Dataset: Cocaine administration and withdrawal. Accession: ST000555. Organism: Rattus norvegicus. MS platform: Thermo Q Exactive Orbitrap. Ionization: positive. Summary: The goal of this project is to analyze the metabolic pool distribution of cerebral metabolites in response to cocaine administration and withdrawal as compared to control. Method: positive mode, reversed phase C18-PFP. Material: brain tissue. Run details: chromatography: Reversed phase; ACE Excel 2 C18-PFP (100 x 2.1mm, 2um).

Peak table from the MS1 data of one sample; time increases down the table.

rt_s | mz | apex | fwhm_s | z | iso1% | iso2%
31 | 146.2 | 8.8e5 | 4 | - | - | -
32 | 162.9 | 1.9e5 | 4 | - | - | -
33 | 219.9 | 3.0e5 | 4 | - | - | -
33 | 180.8 | 2.0e5 | 4 | - | - | -
33 | 123.0 | 5.6e6 | 4 | 1 | 14 | 15
33 | 150.9 | 3.3e6 | 4 | 1 | 18 | 19
33 | 218.8 | 9.7e5 | 4 | - | - | -
33 | 105.1 | 8.9e5 | 4 | 1 | 14 | -
33 | 166.9 | 5.6e5 | 4 | - | - | -
33 | 232.8 | 5.4e5 | 4 | - | - | -
33 | 220.8 | 3.4e5 | 4 | 1 | 20 | -
33 | 121.1 | 1.8e5 | 4 | - | - | -
34 | 119.1 | 7.0e5 | 4 | - | - | -
34 | 133.0 | 4.9e5 | 4 | 1 | 17 | 26
34 | 180.0 | 1.6e5 | 4 | - | - | -
34 | 149.0 | 1.4e5 | 4 | - | - | -
34 | 120.2 | 1.2e5 | 4 | - | - | -
34 | 136.9 | 2.7e6 | 4 | 1 | 18 | 25
34 | 164.8 | 1.5e6 | 4 | - | - | -
34 | 103.3 | 9.4e5 | 4 | 1 | 12 | -
34 | 178.9 | 4.5e5 | 4 | - | - | -
34 | 166.1 | 4.3e5 | 4 | - | - | -
34 | 89.2 | 4.1e5 | 3 | - | - | -
34 | 234.0 | 2.2e5 | 4 | - | - | -
34 | 246.8 | 1.7e5 | 4 | - | - | -
35 | 234.8 | 2.6e5 | 4 | 1 | 24 | 16
35 | 147.1 | 1.9e6 | 2 | 1 | 8 | -
37 | 190.9 | 5.4e5 | 3 | - | - | -
37 | 107.1 | 4.9e5 | 3 | - | - | -
37 | 207.0 | 2.8e5 | 3 | - | - | -
37 | 274.9 | 2.5e5 | 3 | - | - | -
37 | 342.8 | 2.1e5 | 3 | - | - | -
37 | 326.8 | 1.8e5 | 2 | - | - | -
37 | 494.8 | 1.7e5 | 2 | 1 | 18 | -
37 | 243.0 | 1.6e5 | 3 | - | - | -
37 | 358.8 | 1.5e5 | 2 | - | - | -
37 | 290.9 | 1.4e5 | 3 | - | - | -
37 | 646.6 | 1.3e5 | 2 | - | - | -
37 | 478.8 | 1.3e5 | 3 | - | - | -
37 | 410.7 | 1.3e5 | 2 | - | - | -
